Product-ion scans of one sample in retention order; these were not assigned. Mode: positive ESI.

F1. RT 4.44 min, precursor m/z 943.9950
155.070 (19)
352.834 (7)
364.951 (10)
389.216 (22)
473.291 (14)
509.292 (7)
533.229 (7)
554.277 (14)
586.922 (15)
588.279 (6)
618.347 (10)
628.854 (15)
637.353 (10)
660.063 (11)
859.524 (6)
883.669 (9)
926.708 (7)
943.988 (100)

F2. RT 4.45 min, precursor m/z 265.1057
131.159 (12)
187.141 (11)
205.020 (10)
227.062 (11)
265.105 (100)

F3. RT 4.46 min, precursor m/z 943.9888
99.046 (8)
155.068 (9)
171.039 (7)
283.130 (6)
318.799 (8)
323.088 (6)
393.308 (8)
418.877 (7)
425.203 (6)
492.979 (6)
519.979 (8)
524.243 (6)
762.669 (9)
788.790 (11)
795.295 (8)
871.449 (6)
921.995 (8)
943.988 (100)

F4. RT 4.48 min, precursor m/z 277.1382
83.024 (24)
99.076 (24)
203.094 (20)
204.088 (17)
212.988 (10)
219.044 (16)
232.976 (15)
233.122 (6)
234.869 (29)
243.212 (19)
255.098 (17)
273.159 (16)
277.142 (100)

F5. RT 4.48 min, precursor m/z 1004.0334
155.085 (21)
229.101 (22)
235.008 (13)
269.087 (26)
285.105 (14)
299.111 (14)
307.175 (19)
338.901 (19)
389.177 (14)
724.898 (8)
943.885 (9)
943.983 (100)
945.029 (61)
945.982 (24)
972.495 (4)

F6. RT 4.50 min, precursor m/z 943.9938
278.858 (11)
313.130 (10)
341.161 (9)
359.190 (7)
474.285 (7)
563.198 (12)
577.223 (7)
616.302 (5)
766.748 (6)
890.398 (11)
941.459 (7)
943.989 (100)

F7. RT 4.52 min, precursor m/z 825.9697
193.013 (15)
247.893 (9)
249.138 (11)
272.931 (11)
321.936 (14)
337.893 (13)
379.169 (12)
389.253 (10)
391.941 (12)
459.207 (9)
581.936 (21)
582.944 (12)
677.960 (12)
693.944 (24)
695.855 (10)
790.001 (10)
823.080 (11)
825.966 (100)

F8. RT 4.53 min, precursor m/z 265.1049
102.066 (16)
189.161 (14)
207.070 (9)
251.001 (4)
265.104 (100)

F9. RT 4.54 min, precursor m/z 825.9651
188.935 (9)
228.913 (11)
245.899 (15)
252.929 (8)
258.954 (13)
288.908 (7)
357.902 (19)
394.009 (8)
395.162 (10)
447.918 (13)
470.904 (9)
499.933 (8)
510.976 (14)
541.905 (7)
689.996 (9)
693.937 (17)
718.574 (8)
825.962 (100)

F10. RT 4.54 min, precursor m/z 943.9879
169.086 (5)
431.184 (8)
472.059 (7)
525.215 (15)
539.667 (7)
592.750 (7)
651.642 (6)
653.347 (6)
731.070 (4)
842.863 (12)
852.423 (10)
927.520 (6)
927.692 (8)
943.998 (100)

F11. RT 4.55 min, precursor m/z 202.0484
182.443 (5)
202.045 (100)

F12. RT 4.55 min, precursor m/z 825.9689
127.041 (18)
199.107 (12)
227.925 (11)
234.917 (10)
236.960 (13)
288.840 (11)
297.067 (15)
315.912 (14)
319.942 (10)
338.899 (12)
388.841 (11)
405.906 (11)
544.958 (10)
581.928 (12)
673.848 (15)
693.949 (17)
694.979 (10)
825.966 (100)

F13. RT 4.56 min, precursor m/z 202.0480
156.179 (14)
163.020 (12)
183.140 (15)
202.049 (100)

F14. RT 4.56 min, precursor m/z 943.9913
164.069 (11)
323.098 (20)
347.268 (13)
377.886 (13)
382.207 (8)
405.174 (10)
456.724 (8)
522.825 (12)
715.659 (7)
895.167 (7)
944.001 (100)

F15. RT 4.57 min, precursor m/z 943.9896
161.094 (9)
173.081 (7)
196.863 (5)
214.066 (4)
216.896 (4)
231.117 (9)
308.196 (10)
323.975 (6)
615.227 (4)
755.308 (4)
761.354 (5)
808.924 (4)
819.747 (7)
821.019 (4)
822.878 (11)
839.382 (8)
928.590 (4)
943.983 (100)

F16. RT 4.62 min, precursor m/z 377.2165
146.118 (4)
237.927 (11)
313.162 (13)
377.219 (100)

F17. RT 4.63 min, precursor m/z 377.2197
244.931 (18)
332.212 (11)
337.194 (8)
375.227 (20)
377.219 (100)

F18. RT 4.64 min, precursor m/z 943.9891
141.043 (6)
142.073 (10)
143.066 (10)
155.046 (10)
155.070 (8)
195.111 (10)
257.092 (7)
365.275 (6)
378.809 (6)
429.186 (15)
455.124 (6)
462.920 (6)
480.498 (13)
617.727 (9)
622.756 (6)
639.343 (6)
885.360 (6)
943.999 (100)

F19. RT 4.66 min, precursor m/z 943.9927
255.090 (7)
315.138 (6)
339.156 (6)
349.923 (9)
370.805 (8)
374.111 (6)
393.261 (5)
411.226 (7)
470.832 (6)
494.978 (5)
505.800 (6)
532.372 (9)
553.013 (6)
562.837 (6)
626.298 (7)
658.909 (5)
822.929 (8)
944.000 (100)

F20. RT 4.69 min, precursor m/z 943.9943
141.016 (11)
163.140 (12)
221.189 (11)
249.743 (11)
257.212 (11)
274.081 (10)
283.246 (12)
309.121 (11)
323.097 (13)
417.179 (11)
423.357 (31)
441.374 (18)
442.377 (11)
586.410 (11)
617.419 (14)
618.425 (12)
635.439 (12)
943.995 (100)

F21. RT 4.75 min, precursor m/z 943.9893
95.054 (9)
247.203 (8)
369.145 (5)
424.300 (4)
432.691 (3)
475.215 (5)
553.256 (4)
566.362 (9)
581.383 (4)
594.695 (4)
748.387 (6)
798.505 (12)
803.727 (4)
825.965 (3)
878.943 (7)
917.089 (3)
925.236 (3)
944.002 (100)

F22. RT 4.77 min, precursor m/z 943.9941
247.019 (4)
403.184 (7)
404.288 (4)
433.199 (6)
441.379 (5)
457.017 (5)
523.309 (11)
639.102 (7)
710.756 (6)
711.668 (9)
714.899 (9)
759.103 (6)
810.984 (6)
843.513 (6)
943.993 (100)

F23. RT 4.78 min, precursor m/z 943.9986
125.052 (10)
199.104 (9)
229.145 (5)
282.174 (7)
367.178 (11)
379.224 (6)
405.028 (14)
423.308 (8)
425.830 (9)
489.184 (6)
529.036 (7)
590.823 (7)
679.319 (5)
828.977 (8)
892.931 (13)
906.886 (8)
922.015 (6)
943.991 (100)

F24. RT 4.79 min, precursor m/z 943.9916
306.168 (3)
320.041 (5)
376.728 (4)
473.265 (4)
506.039 (3)
606.980 (2)
648.626 (3)
687.075 (4)
706.326 (3)
743.985 (4)
755.281 (4)
770.621 (3)
781.974 (3)
865.090 (5)
883.922 (3)
886.846 (3)
942.461 (5)
943.994 (100)

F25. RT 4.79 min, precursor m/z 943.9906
155.069 (5)
294.881 (4)
343.146 (10)
395.202 (8)
409.240 (10)
410.039 (7)
456.976 (4)
479.051 (7)
660.976 (4)
686.659 (4)
702.502 (8)
791.890 (3)
831.923 (5)
843.811 (5)
844.976 (7)
853.248 (7)
883.264 (5)
943.991 (100)

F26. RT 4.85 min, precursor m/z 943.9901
205.118 (13)
213.121 (13)
341.851 (15)
377.123 (13)
414.148 (12)
467.728 (7)
818.901 (12)
829.038 (4)
861.636 (11)
866.393 (14)
883.920 (6)
885.080 (11)
901.355 (6)
943.999 (100)

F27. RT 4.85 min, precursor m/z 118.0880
117.056 (11)
118.086 (100)
118.121 (6)

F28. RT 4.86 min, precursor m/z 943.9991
249.113 (61)
281.042 (80)
317.117 (98)
617.121 (77)
632.343 (68)
709.338 (32)
795.168 (61)
825.116 (77)
830.416 (100)
845.987 (100)
931.867 (61)

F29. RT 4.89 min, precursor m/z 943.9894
111.049 (5)
177.050 (6)
213.096 (5)
298.920 (5)
365.051 (6)
376.213 (6)
414.128 (10)
426.209 (6)
440.024 (4)
481.126 (6)
568.833 (5)
569.006 (5)
577.957 (7)
593.228 (5)
671.802 (3)
755.940 (6)
824.495 (5)
943.993 (100)

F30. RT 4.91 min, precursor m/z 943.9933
175.134 (6)
177.156 (4)
231.067 (5)
286.818 (8)
384.853 (5)
425.223 (5)
439.352 (13)
441.354 (4)
456.999 (4)
458.093 (4)
473.269 (4)
549.010 (5)
597.371 (3)
639.275 (6)
752.801 (4)
850.011 (4)
924.971 (3)
943.992 (100)

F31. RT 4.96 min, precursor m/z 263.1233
195.960 (11)
263.125 (100)

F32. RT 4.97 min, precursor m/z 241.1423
87.080 (19)
111.065 (9)
150.002 (15)
155.069 (12)
167.017 (3)
180.976 (11)
181.124 (100)
182.113 (11)
209.061 (8)
223.140 (10)
230.920 (9)

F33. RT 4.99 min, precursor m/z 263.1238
190.120 (9)
203.151 (14)
214.111 (12)
220.957 (14)
246.746 (4)
263.123 (100)

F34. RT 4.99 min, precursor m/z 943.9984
184.912 (11)
208.110 (15)
279.140 (10)
333.019 (9)
441.050 (7)
486.322 (8)
496.295 (9)
527.006 (11)
573.064 (4)
635.394 (9)
711.228 (10)
734.210 (8)
736.024 (9)
813.034 (8)
824.049 (8)
944.003 (100)

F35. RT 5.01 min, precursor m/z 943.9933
205.109 (11)
236.113 (20)
270.152 (9)
388.260 (9)
598.405 (12)
681.927 (16)
715.056 (15)
715.379 (8)
885.042 (6)
892.344 (14)
905.033 (11)
928.963 (13)
943.991 (100)

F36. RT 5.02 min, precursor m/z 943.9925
238.210 (12)
245.936 (8)
273.096 (10)
364.754 (10)
393.793 (10)
434.744 (11)
492.923 (10)
540.843 (9)
611.239 (7)
623.240 (8)
668.853 (7)
674.900 (15)
714.069 (10)
775.057 (10)
843.921 (9)
929.548 (11)
941.035 (9)
943.994 (100)

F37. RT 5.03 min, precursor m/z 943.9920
143.069 (11)
217.054 (12)
263.048 (7)
296.995 (12)
300.903 (10)
542.917 (8)
545.972 (10)
558.940 (9)
586.872 (5)
587.137 (3)
821.646 (8)
902.054 (14)
916.936 (5)
943.993 (100)

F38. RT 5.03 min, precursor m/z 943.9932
265.007 (10)
283.078 (10)
299.121 (9)
411.196 (13)
439.220 (3)
506.092 (10)
620.848 (3)
645.834 (8)
685.218 (9)
760.775 (6)
789.985 (7)
815.884 (9)
910.816 (8)
943.988 (100)

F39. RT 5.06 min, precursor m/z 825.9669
242.016 (5)
244.811 (6)
245.886 (6)
247.935 (5)
262.896 (8)
268.880 (5)
355.906 (9)
471.929 (6)
561.945 (7)
564.028 (5)
592.798 (7)
620.945 (4)
656.705 (5)
693.928 (7)
782.672 (7)
792.981 (5)
823.533 (7)
825.963 (100)

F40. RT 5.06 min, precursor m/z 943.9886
125.059 (13)
225.794 (8)
298.214 (10)
333.732 (3)
343.281 (12)
395.122 (14)
506.882 (7)
556.751 (12)
635.316 (10)
735.912 (14)
943.996 (100)

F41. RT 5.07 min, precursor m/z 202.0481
161.087 (3)
184.099 (13)
185.139 (10)
202.048 (100)

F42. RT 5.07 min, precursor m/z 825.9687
147.941 (9)
229.925 (16)
234.971 (9)
247.929 (9)
299.924 (13)
313.130 (7)
337.891 (7)
449.916 (11)
487.942 (11)
547.277 (7)
561.832 (14)
581.941 (15)
609.086 (12)
637.085 (7)
639.420 (12)
695.920 (8)
790.992 (7)
825.969 (100)

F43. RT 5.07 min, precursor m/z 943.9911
160.094 (83)
183.033 (57)
298.170 (51)
318.976 (100)
367.169 (71)
475.886 (57)
508.191 (70)
579.004 (49)
609.912 (51)
614.021 (51)
651.247 (67)
733.857 (48)
765.309 (44)
847.972 (48)
862.827 (73)
900.295 (81)
919.564 (43)
940.858 (75)

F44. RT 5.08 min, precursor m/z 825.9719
156.063 (12)
245.893 (15)
261.907 (9)
331.941 (15)
337.896 (10)
358.894 (9)
373.118 (16)
374.902 (10)
382.850 (19)
431.101 (8)
455.997 (10)
661.077 (14)
757.687 (12)
766.051 (12)
789.582 (13)
806.438 (10)
822.002 (10)
825.961 (100)

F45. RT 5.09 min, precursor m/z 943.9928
120.986 (10)
294.930 (12)
339.093 (14)
349.001 (12)
401.176 (8)
474.032 (7)
484.899 (14)
487.197 (10)
541.160 (17)
598.542 (12)
843.314 (11)
856.435 (4)
885.313 (10)
905.035 (7)
927.850 (6)
941.285 (9)
943.989 (100)

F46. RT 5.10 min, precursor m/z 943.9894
367.722 (7)
393.934 (7)
646.372 (10)
872.321 (8)
876.775 (6)
886.946 (5)
909.275 (6)
943.988 (100)

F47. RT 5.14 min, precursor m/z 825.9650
250.875 (11)
253.163 (11)
257.089 (10)
263.904 (9)
315.910 (8)
355.899 (8)
368.980 (12)
385.724 (8)
390.221 (9)
429.916 (7)
467.914 (9)
489.234 (9)
581.936 (13)
582.902 (7)
583.944 (10)
694.953 (10)
822.037 (9)
825.966 (100)

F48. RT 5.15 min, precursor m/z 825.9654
139.035 (7)
141.053 (9)
263.915 (9)
264.895 (8)
264.932 (13)
296.898 (9)
307.919 (9)
309.005 (11)
340.221 (11)
356.900 (6)
468.940 (10)
581.942 (10)
601.329 (6)
787.080 (7)
822.014 (16)
823.007 (8)
824.321 (6)
825.975 (100)

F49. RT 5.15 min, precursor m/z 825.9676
233.910 (7)
262.896 (7)
313.090 (11)
320.185 (6)
337.903 (7)
353.221 (7)
358.872 (10)
372.958 (8)
451.918 (8)
561.934 (15)
569.028 (7)
581.924 (8)
630.199 (8)
693.953 (12)
732.776 (8)
818.433 (7)
824.053 (7)
825.973 (100)

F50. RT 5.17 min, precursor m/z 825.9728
201.930 (100)
203.111 (50)
227.918 (81)
261.017 (64)
261.908 (61)
263.902 (72)
266.899 (64)
355.912 (62)
357.906 (65)
472.911 (62)
581.930 (88)
583.908 (59)
650.303 (44)
677.980 (50)
688.845 (46)
693.933 (45)
786.954 (55)
811.062 (60)

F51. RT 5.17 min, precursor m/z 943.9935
385.281 (7)
417.176 (11)
430.931 (8)
442.684 (9)
655.792 (4)
901.996 (6)
941.458 (12)
943.983 (100)

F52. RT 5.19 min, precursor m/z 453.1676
258.831 (9)
267.115 (10)
275.036 (13)
313.191 (11)
393.729 (11)
413.259 (8)
453.167 (100)

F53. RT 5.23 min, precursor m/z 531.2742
91.057 (10)
105.027 (13)
118.086 (18)
119.056 (14)
119.085 (100)
120.072 (12)
120.089 (18)
133.070 (32)
135.083 (11)
137.083 (9)
151.068 (15)
243.102 (14)
263.127 (31)
307.130 (10)
398.202 (16)
411.100 (14)
491.193 (13)
531.277 (42)

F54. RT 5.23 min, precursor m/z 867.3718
157.055 (3)
171.115 (3)
195.007 (3)
259.059 (2)
335.053 (2)
340.165 (1)
344.194 (2)
415.216 (2)
437.215 (3)
453.109 (12)
453.168 (100)
454.170 (39)
455.161 (12)
456.180 (2)
697.329 (2)
823.310 (3)
863.917 (2)
864.958 (3)

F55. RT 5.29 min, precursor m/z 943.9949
201.041 (56)
239.054 (88)
247.009 (86)
278.757 (34)
307.188 (75)
348.918 (63)
374.889 (59)
377.310 (95)
387.165 (41)
431.948 (41)
527.180 (34)
571.081 (78)
761.336 (80)
766.069 (39)
784.796 (69)
869.977 (83)
903.045 (100)
906.068 (59)

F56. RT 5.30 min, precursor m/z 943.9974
236.923 (19)
255.029 (17)
259.064 (15)
291.853 (13)
322.849 (15)
375.933 (21)
391.737 (20)
395.181 (15)
399.009 (9)
436.736 (16)
449.127 (12)
749.316 (20)
883.022 (18)
943.991 (100)

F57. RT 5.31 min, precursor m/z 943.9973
233.102 (24)
238.933 (13)
276.862 (13)
403.034 (8)
440.685 (10)
518.854 (11)
555.045 (10)
568.359 (11)
696.992 (10)
756.046 (9)
870.901 (3)
883.903 (4)
884.071 (10)
886.739 (10)
943.990 (100)

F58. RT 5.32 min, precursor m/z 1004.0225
86.912 (12)
155.080 (31)
201.117 (23)
305.106 (12)
557.648 (9)
587.294 (9)
660.860 (13)
661.075 (17)
772.693 (10)
772.967 (14)
784.849 (14)
883.165 (10)
909.485 (19)
943.888 (18)
943.991 (100)
945.000 (21)
946.011 (10)
986.828 (8)

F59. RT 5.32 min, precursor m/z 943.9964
374.771 (6)
393.087 (4)
445.130 (9)
560.896 (5)
703.829 (8)
802.979 (10)
885.947 (4)
943.989 (100)

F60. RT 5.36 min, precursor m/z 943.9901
155.077 (10)
319.157 (7)
383.210 (9)
441.290 (5)
551.052 (4)
569.370 (3)
583.022 (5)
650.818 (3)
919.008 (3)
941.033 (3)
941.462 (7)
943.981 (100)

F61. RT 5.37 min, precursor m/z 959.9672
173.035 (17)
213.110 (10)
224.900 (12)
250.910 (15)
266.152 (11)
311.123 (15)
342.908 (18)
508.852 (9)
547.240 (12)
663.003 (12)
665.052 (7)
677.972 (14)
713.929 (11)
765.613 (9)
825.986 (7)
920.895 (14)
957.983 (15)
959.967 (100)

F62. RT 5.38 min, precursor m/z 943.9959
514.025 (4)
656.661 (6)
669.183 (5)
702.058 (13)
710.912 (11)
883.943 (7)
943.987 (100)

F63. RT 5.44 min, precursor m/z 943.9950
285.102 (7)
368.892 (12)
425.196 (10)
596.796 (4)
597.200 (9)
599.461 (5)
819.489 (7)
849.238 (7)
862.031 (9)
864.880 (9)
866.962 (3)
888.764 (7)
923.042 (14)
936.548 (6)
941.136 (6)
943.994 (100)

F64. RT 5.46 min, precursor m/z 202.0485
178.995 (17)
202.049 (100)

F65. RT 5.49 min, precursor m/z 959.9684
277.104 (15)
440.061 (5)
469.698 (10)
500.838 (6)
533.078 (16)
545.955 (11)
579.052 (12)
677.966 (11)
746.934 (8)
938.006 (12)
957.982 (19)
959.958 (100)

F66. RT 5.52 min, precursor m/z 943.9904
491.055 (5)
523.338 (7)
524.502 (7)
572.129 (5)
644.981 (5)
651.135 (3)
674.674 (5)
851.018 (3)
880.881 (6)
881.218 (7)
888.052 (6)
904.974 (3)
941.658 (2)
943.994 (100)

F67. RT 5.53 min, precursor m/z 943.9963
218.082 (7)
234.019 (9)
241.090 (7)
298.800 (8)
424.472 (10)
464.485 (7)
467.043 (3)
558.996 (13)
565.956 (5)
568.180 (8)
573.030 (5)
619.960 (10)
661.104 (4)
857.095 (3)
869.116 (9)
887.901 (6)
925.013 (8)
944.002 (100)

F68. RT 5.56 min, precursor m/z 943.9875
347.181 (11)
401.158 (9)
496.803 (7)
534.180 (12)
537.482 (9)
639.126 (9)
668.876 (9)
869.904 (8)
874.952 (8)
939.611 (5)
943.999 (100)

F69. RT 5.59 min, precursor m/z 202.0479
164.933 (5)
177.977 (9)
202.050 (100)

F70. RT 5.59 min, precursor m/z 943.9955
322.892 (100)
465.091 (65)
471.266 (68)
545.120 (47)
597.299 (29)
692.972 (42)
819.060 (48)
861.014 (21)

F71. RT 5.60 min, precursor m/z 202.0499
198.698 (3)
199.167 (9)
202.048 (100)

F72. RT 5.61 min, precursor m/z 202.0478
159.947 (18)
164.931 (32)
180.022 (22)
184.938 (11)
202.049 (100)

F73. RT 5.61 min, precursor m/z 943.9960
155.068 (6)
311.224 (5)
319.167 (7)
412.148 (6)
513.052 (5)
628.936 (4)
645.029 (5)
772.676 (3)
796.483 (3)
805.346 (2)
825.063 (4)
829.081 (10)
868.909 (4)
920.062 (4)
943.997 (100)

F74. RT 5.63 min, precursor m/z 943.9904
222.082 (3)
314.843 (10)
435.131 (13)
492.767 (14)
584.792 (9)
616.589 (8)
637.006 (9)
690.716 (9)
846.017 (5)
920.930 (5)
929.642 (6)
943.990 (100)

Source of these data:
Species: Staphylococcus aureus
Instrument: maXis
Study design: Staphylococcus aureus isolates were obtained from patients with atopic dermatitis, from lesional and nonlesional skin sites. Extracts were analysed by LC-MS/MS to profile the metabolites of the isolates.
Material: bacterial isolate extract
Clinical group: atopic dermatitis
Extract: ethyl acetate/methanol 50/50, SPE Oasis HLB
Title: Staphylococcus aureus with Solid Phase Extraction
